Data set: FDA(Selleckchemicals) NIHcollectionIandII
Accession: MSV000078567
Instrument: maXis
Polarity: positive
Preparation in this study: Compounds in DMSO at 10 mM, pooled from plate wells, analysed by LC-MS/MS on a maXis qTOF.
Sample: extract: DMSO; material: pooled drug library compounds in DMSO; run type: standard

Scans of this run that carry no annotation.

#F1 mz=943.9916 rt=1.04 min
587.7118,76; 608.6919,67; 609.7383,79; 748.8209,87; 925.4213,63; 928.1904,63;
939.2592,76; 942.4277,76; 943.9955,999

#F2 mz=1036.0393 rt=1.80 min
115.0377,112; 162.0508,73; 437.0013,66; 481.7848,73; 526.4984,131; 527.0055,96;
698.5877,75; 943.9897,999; 944.9889,298; 945.9641,47; 947.0243,67

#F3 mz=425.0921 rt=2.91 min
149.0746,46; 242.0695,63; 260.0832,137; 261.0881,102; 273.1864,35; 283.0542,37;
290.6963,36; 297.1007,38; 328.1069,46; 329.1051,36; 339.0608,51; 346.1141,46;
347.1301,53; 425.0931,999

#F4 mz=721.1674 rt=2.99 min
376.3712,35; 377.0102,31; 392.0481,999; 393.0492,360; 394.0479,521; 395.0441,59;
721.1685,62

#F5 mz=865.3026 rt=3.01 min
444.1465,999; 445.1488,220; 446.1445,269; 447.1463,51

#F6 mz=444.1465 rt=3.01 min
48.9968,32; 140.0146,30; 150.0954,35; 180.0421,30; 191.0039,28; 255.1161,30;
258.1451,30; 266.0912,27; 301.1419,27; 352.8905,31; 401.1821,33; 402.1554,31;
441.4646,35; 444.1464,999

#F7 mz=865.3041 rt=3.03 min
444.1462,999; 445.1496,224; 446.1449,282; 447.1449,49

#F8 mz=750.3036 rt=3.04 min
307.1625,31; 329.1480,305; 330.1518,46; 444.1461,999; 445.1492,226; 446.1436,386;
447.1471,129; 463.1651,39

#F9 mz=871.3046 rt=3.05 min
152.8461,45; 302.3621,33; 314.0954,31; 379.9225,33; 418.2586,32; 444.1450,511;
445.1469,400; 446.1422,999; 447.1430,302; 448.1557,102; 449.1599,50; 867.3061,39;
868.2963,46; 869.3132,49

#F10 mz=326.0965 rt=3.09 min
208.0795,112; 253.0907,113; 268.0560,117; 269.1236,103; 279.0730,78; 280.0545,120;
282.1236,100; 285.0693,118; 285.2741,105; 296.0450,120; 297.0498,108; 311.0722,284;
312.0745,83; 326.0952,999

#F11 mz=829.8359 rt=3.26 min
159.0924,211; 203.0860,145; 341.2212,143; 443.1850,143; 545.1820,230; 602.7149,162;
658.7552,143; 718.2782,143; 734.2999,165; 821.3293,167; 823.3176,159; 825.3411,151;
827.0453,159; 829.8377,999

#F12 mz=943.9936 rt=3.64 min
249.8974,89; 358.9164,61; 364.8532,65; 535.1738,66; 585.8154,75; 586.9624,80;
617.7837,65; 720.7758,65; 745.7936,89; 830.7804,70; 858.0377,66; 940.4708,65;
943.9921,999

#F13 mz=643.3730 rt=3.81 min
333.1826,999; 334.1868,242; 335.1899,35; 351.1916,279; 352.2011,55

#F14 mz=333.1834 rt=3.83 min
75.9292,35; 158.9617,28; 209.0023,36; 246.0799,35; 246.2735,34; 260.0895,35;
261.0341,32; 309.1449,35; 314.2082,35; 316.9661,33; 331.1572,30; 331.2055,27;
333.1813,999

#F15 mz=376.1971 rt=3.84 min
333.1826,999; 334.1852,361; 335.1950,49; 351.1925,357; 352.1941,142; 353.1974,33;
367.6839,34

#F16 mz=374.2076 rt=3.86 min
312.2042,37; 333.1811,999; 334.1837,211; 335.1897,38; 351.1492,31; 351.1946,281;
352.1980,85

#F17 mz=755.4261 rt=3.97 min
221.1084,41; 247.7878,43; 278.8075,40; 326.3435,45; 335.7369,41; 372.2510,45;
389.2081,999; 390.2135,343; 391.2184,95; 407.2188,406; 408.1526,41; 408.2211,195;
409.2173,41; 755.4169,166

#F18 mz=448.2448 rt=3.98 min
133.0591,62; 170.2132,56; 313.1792,65; 364.9715,67; 367.2213,88; 389.2076,999;
390.2120,207; 390.4523,64; 404.2055,59; 404.7219,59; 407.2183,323; 408.2189,191;
446.3541,62; 448.2392,97

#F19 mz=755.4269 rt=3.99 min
387.1765,32; 389.2082,999; 390.2123,228; 391.2122,55; 407.2178,347; 408.2255,61;
755.4303,111

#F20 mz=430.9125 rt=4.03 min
149.0704,35; 156.0617,36; 158.9649,96; 207.8932,35; 308.9105,42; 357.7975,35;
368.7185,36; 375.4524,39; 389.2093,999; 389.2893,39; 390.2085,434; 390.7106,35;
407.2180,345; 408.2207,58

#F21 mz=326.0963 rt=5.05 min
164.9289,50; 278.0899,47; 283.0774,61; 285.0685,176; 285.2831,126; 293.0695,46;
296.0512,334; 297.0537,92; 298.0722,50; 302.0577,48; 311.0729,262; 312.0694,73;
313.9615,67; 326.0963,999

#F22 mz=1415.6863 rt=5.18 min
651.3497,999; 652.1680,32; 652.3514,418; 653.3566,113; 654.3550,91; 781.3318,33;
787.3226,110; 788.3226,77; 789.3262,49; 1415.6736,60

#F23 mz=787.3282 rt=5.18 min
121.0354,51; 249.1365,57; 311.0760,57; 324.1606,58; 354.1922,57; 368.1978,54;
430.9145,55; 439.2304,90; 511.3141,52; 633.3195,52; 651.3488,999; 652.3539,218;
653.3589,160; 713.3301,52

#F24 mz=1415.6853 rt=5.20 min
523.7789,33; 547.2675,30; 651.3515,999; 652.3524,408; 652.6227,32; 653.2025,47;
653.3572,148; 654.3634,33; 782.3099,40; 785.2938,42; 787.3284,129; 788.3200,86;
1415.6775,80

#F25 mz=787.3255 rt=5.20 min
157.0975,77; 225.1064,87; 338.1914,85; 350.6760,80; 384.2301,95; 439.2271,172;
441.2378,90; 497.2575,77; 650.8545,75; 651.3502,999; 651.8552,79; 652.3526,313;
653.3511,197; 740.2321,80

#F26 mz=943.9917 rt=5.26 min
353.1744,59; 396.9910,65; 400.9147,56; 420.1862,61; 505.1629,58; 564.5747,98;
595.6550,65; 651.3436,67; 653.0559,53; 721.1663,64; 775.7888,73; 805.2280,53;
929.7411,62; 943.9911,999

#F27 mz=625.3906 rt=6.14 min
130.1000,62; 206.1289,59; 243.0356,68; 271.1435,54; 277.0582,53; 311.0642,90;
312.0735,51; 325.0103,63; 326.0561,55; 326.0956,999; 326.3896,67; 327.0965,314;
328.0981,90; 625.3848,107

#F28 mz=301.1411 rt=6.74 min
144.9582,52; 163.9843,50; 204.9276,56; 210.9373,53; 214.9715,44; 217.0748,46;
237.9643,55; 245.0777,104; 247.0891,46; 247.9815,48; 258.9061,45; 259.2619,49;
299.1954,46; 301.1415,999

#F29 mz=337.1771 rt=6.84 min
151.0090,51; 198.9914,44; 210.1806,35; 212.1985,36; 223.0491,36; 244.9943,159;
263.0048,154; 293.1881,405; 294.1901,43; 311.2015,39; 335.1348,41; 335.1840,47;
335.2165,163; 337.1792,999

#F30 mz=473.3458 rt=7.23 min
134.9967,84; 159.0795,116; 163.1163,173; 200.0659,106; 251.0879,78; 263.0217,88;
266.1653,88; 307.0833,82; 336.1302,88; 376.2122,106; 382.1107,90; 385.1163,86;
398.1392,126; 473.3432,999

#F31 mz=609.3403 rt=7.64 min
135.0022,22; 177.1274,23; 279.8312,17; 301.8979,18; 385.9171,18; 393.0542,20;
491.7823,17; 505.2379,18; 542.4124,21; 548.1849,19; 571.3636,25; 605.3499,19;
607.2906,18; 609.3380,999

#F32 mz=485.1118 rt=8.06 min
158.9615,55; 213.9862,59; 221.1285,58; 242.8493,61; 327.8329,61; 346.1919,98;
399.7591,69; 422.8578,69; 447.4258,73; 464.1113,65; 481.2768,58; 482.3210,61;
483.2568,69; 485.1115,999

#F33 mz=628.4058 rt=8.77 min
146.0936,118; 244.1596,102; 258.9825,118; 356.9084,142; 422.8749,112; 488.8708,146;
586.4738,100; 592.3689,98; 617.4257,144; 624.6245,100; 625.6276,116; 625.9186,262;
626.3288,139; 628.4022,999

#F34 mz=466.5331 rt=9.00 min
140.1439,57; 238.0043,66; 260.9468,64; 294.3380,62; 294.7000,76; 369.7545,57;
385.1787,72; 408.1960,56; 426.1509,57; 443.2553,63; 447.2493,62; 460.1453,78;
463.7729,59; 466.5343,999

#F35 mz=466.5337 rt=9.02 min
158.9640,58; 219.0911,54; 242.2820,63; 246.1169,61; 269.8961,58; 289.7562,54;
330.2554,66; 390.1632,59; 400.1985,62; 420.3975,62; 425.1857,63; 432.3029,63;
460.8284,69; 466.5332,999

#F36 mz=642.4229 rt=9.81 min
213.1485,88; 254.1404,66; 283.2543,73; 307.1424,72; 309.8622,72; 320.1841,75;
358.2827,83; 374.8966,73; 437.1790,66; 468.5424,69; 576.4058,75; 639.9390,128;
640.4288,151; 642.4207,999

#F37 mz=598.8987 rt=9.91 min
143.1308,122; 166.0911,104; 193.0361,129; 226.9570,109; 295.9312,109; 341.3427,107;
525.2740,102; 537.1226,117; 571.9754,124; 595.9174,293; 596.3635,109; 596.4343,216;
596.8868,112; 598.9020,999

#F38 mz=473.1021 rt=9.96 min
116.0559,151; 135.0058,80; 172.1177,330; 173.1203,107; 202.9946,76; 286.0380,107;
348.9336,74; 351.0896,76; 382.8344,77; 430.9011,92; 471.1084,999; 471.1871,79;
471.3327,281; 473.1029,491

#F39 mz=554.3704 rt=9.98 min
158.9646,172; 232.1238,113; 312.1752,77; 331.2869,76; 380.2955,89; 402.2020,86;
417.0251,76; 417.7489,86; 451.4763,112; 543.8698,93; 544.4118,84; 551.8920,76;
552.3931,129; 554.3715,999

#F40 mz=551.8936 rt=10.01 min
46.0336,711; 144.0821,807; 161.0710,730; 243.9481,749; 380.2795,845; 380.7843,730;
399.2651,845; 478.9515,845; 527.9860,999; 528.1049,961; 529.4890,768; 540.8968,807;
548.4940,768; 548.8505,941

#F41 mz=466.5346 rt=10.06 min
237.2402,48; 242.2542,40; 269.0173,38; 306.8984,49; 329.2393,74; 397.2318,43;
399.1983,44; 425.2638,47; 427.1251,41; 428.2406,45; 433.1808,47; 443.4102,39;
464.3516,48; 466.5345,999

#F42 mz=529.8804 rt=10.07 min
233.1227,606; 276.1478,510; 321.7032,595; 336.7471,531; 395.2276,521; 395.7263,542;
405.3658,617; 521.8856,521; 526.8306,478; 527.3149,468; 527.3605,478; 527.3844,563;
528.3194,500; 529.8821,999

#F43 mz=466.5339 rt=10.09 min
127.9950,45; 135.0058,74; 145.1811,38; 184.9943,52; 305.0775,45; 329.2385,79;
350.7727,39; 352.7886,39; 353.0690,38; 353.1401,38; 370.1869,38; 374.2649,38;
424.1562,55; 466.5351,999

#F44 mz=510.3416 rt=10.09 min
166.0936,78; 232.0755,70; 235.1357,96; 329.2448,115; 345.2257,64; 397.2298,82;
439.8632,57; 498.5363,61; 498.8963,64; 507.8645,60; 508.2847,60; 508.3520,77;
508.5791,72; 510.3433,999

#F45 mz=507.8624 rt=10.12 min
116.0535,528; 133.0833,528; 177.1104,427; 276.1509,471; 329.2578,415; 330.2493,505;
341.3535,460; 373.2105,999; 403.7243,505; 437.1706,505; 497.8653,573; 499.3495,539;
499.8618,471; 505.3118,640

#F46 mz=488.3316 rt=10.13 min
133.0840,104; 208.9502,108; 221.1358,110; 245.1312,119; 285.8596,132; 303.8896,110;
314.2571,123; 331.2617,93; 351.0076,134; 477.3478,130; 485.2628,106; 485.7758,138;
486.3599,246; 488.3320,999

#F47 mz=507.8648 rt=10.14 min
210.1141,613; 254.1372,693; 294.9322,693; 304.9036,573; 329.2375,533; 333.1953,746;
373.7106,693; 398.8960,626; 456.3445,599; 481.2506,546; 499.3478,706; 500.3510,546;
505.3116,853; 507.8674,999

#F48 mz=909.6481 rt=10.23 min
158.9600,155; 226.9534,402; 270.9825,149; 294.9376,195; 324.8914,110; 362.9187,201;
430.9034,147; 498.8967,133; 572.8415,95; 634.8842,149; 702.8541,216; 770.8641,112;
905.6899,100; 909.6442,999

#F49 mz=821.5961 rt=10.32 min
158.9621,88; 226.9523,112; 243.1693,74; 262.2027,79; 270.9837,110; 277.0121,74;
294.9498,74; 329.2512,79; 409.1661,75; 546.9888,77; 614.0643,86; 702.8704,84;
819.6088,75; 821.5978,999

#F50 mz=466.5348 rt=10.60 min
158.9740,45; 207.8899,40; 226.9512,75; 242.2834,58; 270.3245,40; 318.0578,40;
382.2076,43; 391.4221,39; 395.2708,53; 399.2537,44; 444.3492,47; 446.4453,41;
463.7339,45; 466.5324,999

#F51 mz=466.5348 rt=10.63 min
204.8989,71; 226.9559,67; 242.2787,84; 242.9173,55; 265.9734,55; 303.8998,46;
320.0129,54; 348.7996,54; 407.3394,55; 430.7645,64; 462.9153,50; 466.5356,999

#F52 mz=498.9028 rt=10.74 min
158.9634,201; 178.9243,69; 226.1318,56; 226.9525,999; 294.9409,145; 296.8599,52;
311.0757,59; 362.9268,82; 363.3337,58; 453.3945,57; 495.5922,59; 496.3295,142;
496.8184,74; 497.3951,54

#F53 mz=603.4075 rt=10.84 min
158.9623,342; 226.9530,856; 330.2513,189; 362.9218,378; 430.9131,426; 465.2108,209;
466.5320,145; 498.8948,299; 537.8091,235; 571.8362,149; 584.4414,165; 601.4759,503;
601.8624,211; 603.4103,999

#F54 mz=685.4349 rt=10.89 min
158.9675,106; 216.9227,69; 270.9680,66; 311.2932,63; 318.9707,66; 354.9862,76;
362.9124,60; 400.3481,63; 404.9209,74; 575.3835,61; 595.3622,76; 683.4396,86;
683.6115,108; 685.4348,999

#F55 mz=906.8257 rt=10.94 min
158.9628,129; 209.2234,111; 226.9525,999; 294.9393,323; 362.9275,246; 430.9124,210;
469.9304,99; 498.8994,256; 566.8835,153; 634.8876,287; 702.8589,323; 770.8552,365;
787.1536,111; 838.8179,149

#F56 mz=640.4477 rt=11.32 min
140.9435,684; 178.1182,478; 226.9495,999; 232.9795,467; 242.0308,521; 294.9386,434;
311.2985,467; 430.9171,445; 442.8815,445; 573.1554,445; 588.0413,728; 610.3000,608;
636.9041,608; 636.9443,662

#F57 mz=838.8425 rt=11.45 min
158.9680,197; 186.1220,77; 226.9506,999; 244.1646,75; 294.9428,155; 362.9265,169;
430.9139,287; 431.9301,79; 498.9020,231; 566.8892,265; 634.8724,326; 702.8577,180;
704.8698,104; 770.8555,95

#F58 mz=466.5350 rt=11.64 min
127.1448,75; 135.0077,95; 158.9609,63; 226.9494,91; 230.9028,67; 249.1668,88;
286.8017,84; 307.1589,61; 329.2460,63; 332.9799,63; 425.8905,59; 432.2849,70;
450.1355,63; 466.5317,999

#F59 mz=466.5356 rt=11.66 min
135.0008,68; 137.0086,64; 150.9786,53; 158.9576,62; 183.0579,61; 226.9535,102;
242.9231,62; 262.9498,72; 264.9805,62; 329.2389,64; 428.4041,75; 432.0328,69;
463.2657,55; 466.5341,999

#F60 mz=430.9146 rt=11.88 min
158.7985,53; 158.9642,441; 159.9753,62; 218.9174,54; 226.9517,999; 227.0337,50;
227.9530,54; 227.9793,52; 294.9420,179; 299.1654,65; 311.2907,51; 352.7701,55;
362.9272,161; 386.9581,63

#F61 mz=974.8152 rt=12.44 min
158.9669,210; 226.9538,999; 362.9295,305; 430.9151,193; 437.1992,96; 498.8945,141;
566.8938,154; 634.8784,101; 702.8703,215; 703.8578,97; 770.8512,313; 838.8397,212;
839.8593,97; 906.8489,138
